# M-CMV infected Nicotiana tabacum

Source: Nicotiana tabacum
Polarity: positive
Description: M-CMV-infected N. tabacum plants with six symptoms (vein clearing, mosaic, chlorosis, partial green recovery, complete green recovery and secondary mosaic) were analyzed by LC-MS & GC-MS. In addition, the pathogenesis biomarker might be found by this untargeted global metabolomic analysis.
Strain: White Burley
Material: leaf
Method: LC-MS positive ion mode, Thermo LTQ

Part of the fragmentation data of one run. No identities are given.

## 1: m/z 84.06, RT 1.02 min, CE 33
mz | rel_int
---: | ---:
55.02 | 1
55.93 | 1
83.85 | 100

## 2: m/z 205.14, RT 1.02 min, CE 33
mz | rel_int
---: | ---:
149.05 | 4
168.06 | 2
169.04 | 10
170.13 | 36
174.16 | 4
186.17 | 59
187.02 | 100
188.03 | 9

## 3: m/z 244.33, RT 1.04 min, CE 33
mz | rel_int
---: | ---:
82.00 | 3
83.96 | 100
85.03 | 4
144.11 | 5
175.13 | 2
198.48 | 2
199.18 | 17
200.25 | 3
213.03 | 4
215.06 | 57
216.10 | 10
225.25 | 3
226.11 | 6
227.15 | 20

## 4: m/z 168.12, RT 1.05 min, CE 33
mz | rel_int
---: | ---:
149.98 | 100
151.07 | 3

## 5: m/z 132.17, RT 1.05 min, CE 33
mz | rel_int
---: | ---:
69.01 | 3
85.91 | 1
86.95 | 4
112.90 | 1
114.03 | 4
132.02 | 100

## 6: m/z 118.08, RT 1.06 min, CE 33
mz | rel_int
---: | ---:
71.87 | 20
84.99 | 2
98.81 | 2
99.97 | 14
100.95 | 2
117.99 | 100

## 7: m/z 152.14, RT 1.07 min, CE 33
mz | rel_int
---: | ---:
96.93 | 2
123.02 | 26
124.15 | 6
125.00 | 100
132.93 | 9
134.04 | 3
134.91 | 4
152.06 | 4

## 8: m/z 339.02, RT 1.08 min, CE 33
mz | rel_int
---: | ---:
123.90 | 7
152.94 | 5
170.00 | 100

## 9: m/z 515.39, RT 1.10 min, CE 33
mz | rel_int
---: | ---:
258.31 | 7
284.21 | 16
295.23 | 11
297.22 | 5
298.16 | 6
310.24 | 5
341.39 | 75
342.38 | 12
432.28 | 54
433.37 | 13
458.28 | 100
459.33 | 24
469.30 | 15
472.31 | 31
473.30 | 8
484.34 | 8
497.38 | 24
498.36 | 6

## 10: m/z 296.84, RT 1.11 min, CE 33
mz | rel_int
---: | ---:
149.01 | 100
153.09 | 6
201.02 | 18
206.06 | 12
208.05 | 30
223.94 | 53
225.03 | 8
234.14 | 8
249.91 | 11
251.06 | 6
251.99 | 41
252.98 | 8
260.01 | 6
261.09 | 15
265.22 | 8
278.09 | 45
279.13 | 53
279.85 | 6

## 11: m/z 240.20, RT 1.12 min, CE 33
mz | rel_int
---: | ---:
132.97 | 2
197.17 | 100
198.21 | 12
211.16 | 29
212.09 | 4
223.18 | 3

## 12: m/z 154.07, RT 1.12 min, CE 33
mz | rel_int
---: | ---:
107.02 | 30
135.91 | 100
136.97 | 5
